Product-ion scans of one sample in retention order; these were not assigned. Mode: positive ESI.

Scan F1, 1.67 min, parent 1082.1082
97.121:21 143.072:27 144.081:999 145.086:73 146.065:22 146.082:32 161.108:638 162.109:142 922.011:52 923.005:24

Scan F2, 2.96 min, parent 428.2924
64.013:63 65.882:66 148.062:145 194.051:999 195.051:256 196.043:97 352.165:79 383.249:45 389.107:49 390.120:78 400.268:55 405.294:95 410.270:43

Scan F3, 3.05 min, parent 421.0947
58.011:55 145.021:58 148.063:98 164.056:72 194.050:999 210.043:230 249.072:61 359.230:42 389.105:196

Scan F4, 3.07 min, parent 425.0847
148.060:85 162.076:35 194.050:999 195.051:103 196.049:59 340.727:21 389.109:217 389.156:29 390.109:81 391.101:30

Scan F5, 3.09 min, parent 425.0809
148.060:107 173.007:56 186.125:58 193.022:69 194.050:999 194.082:94 195.052:49 196.044:83 250.964:52 356.365:60 377.241:35 389.110:149 390.111:42

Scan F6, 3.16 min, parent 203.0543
108.043:248 116.978:105 124.041:91 135.053:626 136.059:193 137.047:137 145.009:382 148.061:252 151.049:999 162.078:301 163.018:587 163.085:483 164.059:225 177.958:102 178.077:128 178.100:109 179.080:302 203.055:899

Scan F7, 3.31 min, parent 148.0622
120.041:799 123.033:999 137.046:949 146.052:816

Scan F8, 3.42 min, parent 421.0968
51.072:67 164.057:282 176.056:48 194.054:80 210.045:999 211.046:188 212.044:116 247.057:72 406.025:67 421.101:125

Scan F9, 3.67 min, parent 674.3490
114.055:89 120.079:82 131.082:303 177.103:78 199.110:279 205.095:76 227.103:256 243.114:67 244.130:932 245.130:112 246.125:66 261.125:109 300.136:85 357.178:999 358.180:331 359.187:66 470.252:75 674.351:750

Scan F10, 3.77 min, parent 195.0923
47.945:54 62.052:52 93.058:52 106.991:41 124.012:52 144.079:59 145.081:56 149.097:59 151.022:52 151.054:59 155.972:48 177.054:69 177.097:59 178.061:58 193.091:47 193.155:106 195.092:999

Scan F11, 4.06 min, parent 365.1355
107.090:79 182.190:999 183.195:362 185.114:162 205.129:82 221.097:58 229.142:76 233.070:67 265.113:54 333.047:79 340.658:73

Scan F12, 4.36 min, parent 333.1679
179.092:409 194.953:395 204.080:409 249.147:479 293.172:923 293.209:597 308.896:284 317.210:291 333.166:999

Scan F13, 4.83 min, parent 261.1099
58.070:73 183.169:76 195.026:80 200.169:106 243.140:63 245.108:80 246.193:77 259.098:54 261.109:999

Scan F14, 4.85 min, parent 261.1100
98.975:99 131.087:73 136.058:97 183.035:66 200.165:273 201.168:83 208.100:117 229.097:77 258.940:58 259.087:53 259.125:66 261.111:999

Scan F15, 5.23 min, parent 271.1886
135.116:36 137.090:72 149.134:33 193.159:38 214.184:25 244.136:67 251.167:26 255.166:42 266.088:38 271.189:999

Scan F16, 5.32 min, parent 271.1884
91.054:42 96.988:49 121.100:35 131.089:29 160.092:39 161.132:37 163.072:63 168.167:26 169.104:39 190.077:38 213.068:29 244.074:27 244.140:44 254.128:38 262.149:33 271.188:999

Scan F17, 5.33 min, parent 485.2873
227.148:215 247.091:206 249.122:330 261.113:999 262.117:376 319.243:330 337.253:380 338.258:194 394.111:252 412.285:297 413.274:268 430.291:479 448.302:533 466.318:586 467.326:565 468.318:285 468.451:310 470.288:396

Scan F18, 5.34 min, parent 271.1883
130.003:51 155.109:69 171.104:32 209.116:32 211.094:41 214.180:97 229.145:50 244.129:42 244.790:50 253.137:91 254.210:33 257.149:58 262.141:79 269.184:62 271.189:999

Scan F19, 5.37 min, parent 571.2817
136.061:53 245.118:50 259.093:44 260.249:50 261.110:999 262.114:191 333.167:364 334.173:174 335.186:45 337.103:65 337.254:78 496.267:36 510.281:66 515.264:33

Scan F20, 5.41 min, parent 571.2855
234.084:79 261.109:999 262.114:268 263.118:53 269.094:131 294.702:79 331.154:61 333.166:607 334.177:54 335.175:103 337.107:183 337.258:72 440.245:61 494.154:52 509.230:81 510.276:54 532.268:114 557.270:56

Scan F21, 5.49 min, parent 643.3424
261.112:67 263.096:63 312.199:48 315.159:47 331.163:41 332.173:62 332.885:63 333.167:999 334.166:154 335.179:105 336.186:70 337.105:67 337.215:71 349.158:50 431.250:68 485.266:70 488.284:84 510.276:53

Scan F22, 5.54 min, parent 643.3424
158.080:49 181.032:87 261.113:72 267.207:48 272.087:49 277.102:49 287.161:71 297.089:51 331.150:50 333.167:999 334.171:142 335.179:171 337.107:100 353.196:103 504.266:55

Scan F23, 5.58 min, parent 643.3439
145.098:70 312.188:58 333.167:999 334.169:230 335.184:240 336.181:60 337.108:92 337.153:53 365.147:51 485.293:51 489.305:73 504.246:51 643.342:77

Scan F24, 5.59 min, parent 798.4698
371.180:85 412.280:86 466.310:77 472.272:55 488.296:999 489.298:251 490.308:101 582.209:86 798.478:90

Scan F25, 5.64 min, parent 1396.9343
412.283:432 412.335:78 413.286:110 414.285:64 430.294:709 431.300:244 432.306:91 448.305:762 449.308:135 466.318:883 467.323:390 468.326:108 931.624:999 931.760:65 932.628:623 933.627:290 934.634:99 1396.914:99

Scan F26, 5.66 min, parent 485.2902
171.117:239 185.135:314 211.145:259 213.156:293 261.113:795 295.240:300 319.243:358 337.255:436 412.285:999 413.285:518 414.272:406 430.297:985 448.302:713 466.316:726 468.326:242 470.287:375 476.277:232 485.297:320

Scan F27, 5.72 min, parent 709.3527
107.049:252 163.111:372 279.092:417 297.102:306 357.091:547 375.101:999 393.114:921 394.119:277 483.207:382 484.212:369 505.143:394 523.155:244 541.162:559 542.169:270 597.229:613 653.292:555 654.294:268 709.351:376

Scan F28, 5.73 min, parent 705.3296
163.114:108 261.080:385 279.091:780 280.097:121 297.102:340 357.092:191 375.102:418 393.111:211 394.114:124 413.151:154 483.208:999 484.209:415 505.141:291 523.153:136 541.164:362 579.221:158 597.228:253 653.292:333

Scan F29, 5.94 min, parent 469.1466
95.084:135 157.083:111 245.119:172 247.130:90 272.087:75 280.076:62 300.108:86 301.102:62 326.287:89 333.176:53 347.123:50 367.135:61 385.160:60 413.212:62 413.295:58 462.705:86 469.147:999

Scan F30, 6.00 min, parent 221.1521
78.026:67 121.030:155 133.103:61 136.114:44 149.023:999 177.055:328 177.126:52 179.105:77 196.168:44 197.114:65 198.064:68 219.094:65 219.139:89 221.152:85

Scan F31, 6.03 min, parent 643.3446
59.995:30 267.191:31 317.163:27 331.155:28 333.167:999 334.172:261 335.179:324 336.186:25 337.106:261 338.111:21 353.156:21 408.702:32 489.270:32 570.027:30 577.186:34 639.374:25

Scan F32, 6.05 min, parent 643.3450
153.013:23 237.116:29 255.122:22 267.196:20 296.195:32 312.183:27 331.183:24 333.167:999 334.169:199 335.182:404 336.185:78 336.223:30 337.104:163 349.163:23 349.223:24 357.192:21 517.277:29

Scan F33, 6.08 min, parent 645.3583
233.179:21 237.015:21 277.108:22 295.192:37 329.175:20 331.154:21 331.182:22 333.168:999 334.173:177 335.182:591 336.186:89 336.367:21 337.105:330 338.107:73

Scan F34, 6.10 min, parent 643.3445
178.149:48 272.997:56 281.094:36 295.187:50 311.194:62 315.129:39 317.169:50 331.149:36 331.192:57 333.167:999 334.171:202 335.181:110 336.182:50 337.103:367 338.112:62 371.163:44 527.278:34 641.353:67

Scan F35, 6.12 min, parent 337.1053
161.067:34 165.093:34 179.076:33 194.052:43 204.939:36 207.137:31 217.085:33 251.110:47 264.239:31 293.174:48 294.179:37 305.173:32 309.192:32 330.201:34 335.119:35 335.185:195 335.300:45 337.107:999

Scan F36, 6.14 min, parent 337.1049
135.081:25 136.064:32 152.113:23 205.075:23 215.007:30 253.093:21 257.057:32 273.026:28 293.174:44 311.895:33 313.163:32 317.283:32 329.056:30 334.162:30 334.268:22 335.179:178 335.294:144 337.106:999

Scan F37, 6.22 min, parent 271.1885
93.910:84 137.063:81 151.112:92 156.085:62 185.095:80 194.204:84 215.080:55 235.169:60 243.001:93 255.228:59 269.166:89 271.189:999

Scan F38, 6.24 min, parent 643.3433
333.168:999 334.171:184 335.174:27 337.105:160 338.109:23

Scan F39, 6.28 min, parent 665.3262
271.094:115 299.090:236 300.090:82 311.077:140 315.097:103 333.169:324 334.173:104 353.080:124 353.165:94 355.150:999 356.153:160 367.147:89 371.166:82 645.325:186 646.326:107 663.234:139 663.330:135 665.325:141

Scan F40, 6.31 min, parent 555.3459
131.082:112 199.107:80 244.127:289 245.132:121 295.191:60 297.090:79 311.742:86 333.167:999 334.170:200 337.106:160 357.176:285 358.183:63 420.339:61 424.793:99 481.305:118 518.205:56 541.264:59 555.346:277

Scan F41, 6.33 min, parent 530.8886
169.133:117 214.156:126 316.259:97 317.182:85 333.165:324 334.179:107 335.179:77 337.104:262 338.107:86 341.172:72 390.326:90 391.333:77 446.395:186 447.401:111 508.867:76 521.427:103 522.367:100 530.891:999

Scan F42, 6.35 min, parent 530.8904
169.135:102 170.142:38 214.155:90 316.260:70 316.759:40 330.257:39 333.167:155 334.172:56 337.106:84 391.334:39 418.339:48 446.400:92 447.402:47 464.407:47 519.427:44 520.441:52 521.435:79 530.891:999

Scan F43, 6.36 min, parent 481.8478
116.075:60 149.061:112 168.081:67 171.106:68 215.001:62 223.107:72 301.048:67 333.168:74 337.101:62 383.251:68 385.188:67 390.340:70 399.206:65 411.146:66 446.393:155 447.403:98 464.401:81 481.848:999

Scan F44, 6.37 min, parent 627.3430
105.070:56 247.170:58 273.138:51 277.103:57 307.097:53 315.155:157 317.123:43 317.175:137 320.198:55 333.166:443 334.170:226 335.186:66 337.104:999 337.234:64 338.111:85 349.133:73 389.235:55 509.204:47

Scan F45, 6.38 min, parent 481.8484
116.069:165 149.057:74 222.125:128 257.116:92 297.093:97 318.219:83 319.139:84 333.176:85 339.206:74 378.338:77 390.333:164 417.128:100 418.336:80 435.358:128 446.398:99 464.403:103 479.766:83 481.847:999

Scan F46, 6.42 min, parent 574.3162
213.110:78 261.112:149 261.183:61 262.118:84 298.126:59 333.172:92 334.175:78 337.106:999 338.109:208 339.102:52 340.115:111 453.316:65 457.190:59 536.802:51 537.294:48 557.256:71 572.401:68 574.317:104

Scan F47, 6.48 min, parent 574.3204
257.119:71 261.108:208 262.121:63 265.184:70 333.166:145 334.176:62 337.104:999 338.106:310 339.117:74 369.221:64 388.176:69 461.213:68 496.351:75 536.806:149 537.297:78 571.380:103 572.406:77 574.315:266

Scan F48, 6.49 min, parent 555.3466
131.082:388 199.110:149 227.102:150 244.131:678 245.134:145 267.132:91 333.168:106 337.106:261 357.177:999 358.178:257 465.366:85 480.380:244 481.306:172 481.382:121 490.309:88 537.404:159 546.832:141 555.346:774

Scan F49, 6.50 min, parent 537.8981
183.151:45 211.142:30 228.170:48 333.159:32 337.105:110 390.324:49 418.329:42 446.398:77 447.401:47 453.367:29 464.401:51 465.413:29 474.397:33 518.433:57 521.432:43 529.386:42 531.418:43 537.898:999

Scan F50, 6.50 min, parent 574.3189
244.131:135 257.106:98 261.110:250 275.774:78 333.167:135 334.163:63 335.184:65 337.107:999 338.108:205 339.116:71 434.672:72 536.813:99 537.814:92 550.387:66 566.314:67 571.397:164 572.402:89 574.320:321

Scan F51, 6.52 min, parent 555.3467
131.082:252 199.108:121 227.104:134 244.129:598 245.132:125 311.729:102 333.164:133 337.104:219 357.176:999 358.182:173 476.819:92 480.385:104 481.304:96 481.811:98 490.310:87 537.401:230 547.336:107 555.345:727

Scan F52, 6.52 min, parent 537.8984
183.148:38 228.172:69 265.167:29 333.167:66 334.171:30 336.759:31 337.105:178 418.330:53 446.401:58 447.389:32 461.407:60 464.407:51 467.298:30 521.426:48 529.384:54 533.831:30 535.219:34 537.898:999

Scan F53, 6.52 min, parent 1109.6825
131.082:91 227.103:32 244.131:89 245.143:42 357.178:999 358.180:212 359.189:27 555.421:41 613.442:75 640.421:34 641.428:39 725.522:85 753.515:73 754.515:68 792.501:55 793.513:33 1109.684:382

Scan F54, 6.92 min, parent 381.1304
142.048:96 184.070:63 203.106:82 229.075:60 248.106:96 250.069:82 277.081:74 279.082:87 319.024:60 323.138:80 341.182:63 343.128:62 379.207:73 381.132:999

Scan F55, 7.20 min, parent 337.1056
91.053:21 135.084:21 155.089:21 157.098:20 161.096:28 179.107:24 185.063:20 194.051:37 205.158:24 291.118:20 293.171:42 299.160:39 315.154:28 320.297:29 328.703:20 335.186:35 335.290:29 337.106:999

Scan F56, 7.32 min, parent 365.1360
153.088:47 160.062:41 171.100:56 184.072:36 189.064:56 231.170:57 243.094:48 266.165:38 277.157:57 292.212:56 327.193:41 361.187:56 363.157:39 363.203:37 363.245:102 363.315:57 365.135:999

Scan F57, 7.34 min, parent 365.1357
136.069:46 157.080:32 171.103:48 173.100:40 175.939:56 216.034:48 299.139:42 307.132:49 324.240:58 327.291:52 340.192:52 349.269:63 363.157:71 363.185:112 363.250:42 365.137:999

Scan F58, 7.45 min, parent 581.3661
231.097:72 305.840:74 307.104:75 313.173:108 315.146:77 321.187:76 327.172:72 333.167:72 337.109:79 338.109:83 349.170:90 351.244:72 356.720:81 365.141:80 369.144:119 383.177:72 442.252:76 581.365:999

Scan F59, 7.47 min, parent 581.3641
172.015:37 214.117:33 269.205:68 323.148:40 323.188:45 331.159:48 337.102:108 351.132:71 351.199:29 365.135:50 370.725:37 428.789:37 433.248:40 468.270:39 473.168:39 561.368:31 578.391:36 581.366:999

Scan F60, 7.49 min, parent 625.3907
104.107:29 164.082:29 184.071:36 243.100:32 333.175:61 337.105:50 351.204:20 365.135:92 366.132:23 388.231:28 399.269:23 401.222:32 450.287:21 461.175:30 597.454:21 622.434:45 623.305:19 625.390:999

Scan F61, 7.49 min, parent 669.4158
184.080:25 185.090:38 292.185:38 314.082:39 315.098:40 319.171:39 333.168:45 337.103:60 338.105:35 361.237:40 365.135:130 377.181:29 413.264:64 508.297:40 533.151:48 551.225:41 666.457:53 669.420:999

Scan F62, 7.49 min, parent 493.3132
104.109:59 168.078:89 184.075:405 185.085:51 213.089:50 235.170:378 236.170:89 257.155:112 258.155:71 272.157:53 275.163:106 279.097:52 281.246:130 371.104:50 387.264:50 490.291:49 490.351:111 493.314:999

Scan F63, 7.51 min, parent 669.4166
163.078:31 279.224:31 287.143:37 311.192:30 337.109:40 353.162:27 355.182:27 361.233:74 365.134:85 395.233:37 417.082:27 433.186:39 493.780:39 542.838:35 551.809:35 628.388:32 667.472:50 669.417:999

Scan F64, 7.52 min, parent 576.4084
133.089:111 149.064:79 229.049:78 233.189:166 234.193:83 299.161:999 300.164:125 301.140:92 301.174:81 317.164:72 337.106:99 363.272:72 365.141:227 366.149:130 447.253:119 463.231:78 559.385:187 576.408:551

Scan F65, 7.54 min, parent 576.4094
121.067:121 233.188:125 256.152:59 265.166:65 277.217:89 293.212:53 299.162:999 300.163:200 301.142:60 303.227:79 317.171:99 321.234:64 337.106:82 359.204:59 365.136:127 559.381:201 560.390:154 576.408:267

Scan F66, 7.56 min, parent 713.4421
184.073:61 300.106:88 331.186:62 332.224:81 366.138:52 371.214:65 417.080:91 421.230:106 449.973:83 559.290:78 709.451:67 709.505:62 711.361:62 713.443:999

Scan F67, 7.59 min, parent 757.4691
184.075:114 271.101:62 333.166:56 366.132:37 383.122:61 588.474:64 603.808:55 753.506:37 755.407:46 757.473:999

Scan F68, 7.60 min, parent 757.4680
184.074:58 337.098:59 361.243:115 365.134:160 409.172:75 419.274:67 432.155:76 479.184:84 753.530:51 755.515:52 757.470:999

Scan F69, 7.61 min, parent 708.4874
121.065:125 136.071:122 137.094:186 147.080:284 184.075:119 311.198:177 338.107:226 365.135:999 366.140:364 369.217:116 377.213:174 393.273:137 421.222:119 691.458:321 692.461:211 708.490:837

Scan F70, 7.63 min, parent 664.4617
118.995:114 139.091:110 229.142:119 233.191:170 302.105:108 320.248:108 321.172:115 325.182:155 337.108:327 343.232:112 349.182:136 365.138:293 366.141:189 381.251:114 425.771:132 536.403:117 647.434:163 664.462:999

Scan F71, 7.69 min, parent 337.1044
105.031:72 105.068:75 108.041:75 111.121:79 138.067:74 161.099:108 165.116:76 252.234:105 264.242:72 280.264:76 293.174:174 299.160:156 317.178:74 318.287:86 320.261:77 335.124:373 335.257:100 337.105:999

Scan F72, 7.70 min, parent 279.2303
121.025:23 122.094:26 149.024:999 150.026:105 151.024:20 167.030:22 175.111:28 205.085:37 221.114:27 221.197:24 221.218:30 223.094:27 235.170:28 248.236:22 277.177:61 277.213:21 277.254:57 279.230:51

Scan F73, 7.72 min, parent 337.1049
135.118:46 145.110:68 205.089:53 217.162:56 221.128:52 288.234:41 293.167:71 299.161:62 317.168:46 319.230:38 321.227:39 334.176:36 335.129:106 335.186:97 335.223:75 335.252:77 337.105:999

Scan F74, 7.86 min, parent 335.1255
105.066:35 118.003:46 119.084:56 120.088:42 149.056:34 150.063:45 165.125:34 195.084:42 249.144:53 251.128:41 261.218:48 333.171:298 333.238:80 333.287:37 335.125:999

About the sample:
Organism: Tunicata
Instrument: Bruker Maxis qTOF
Preparation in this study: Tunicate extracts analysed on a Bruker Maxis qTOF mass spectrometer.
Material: tunicate extract
Method: Bruker Maxis qTOF
Setting: South Africa marine collection
Data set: South African Tunicate Collection
Repository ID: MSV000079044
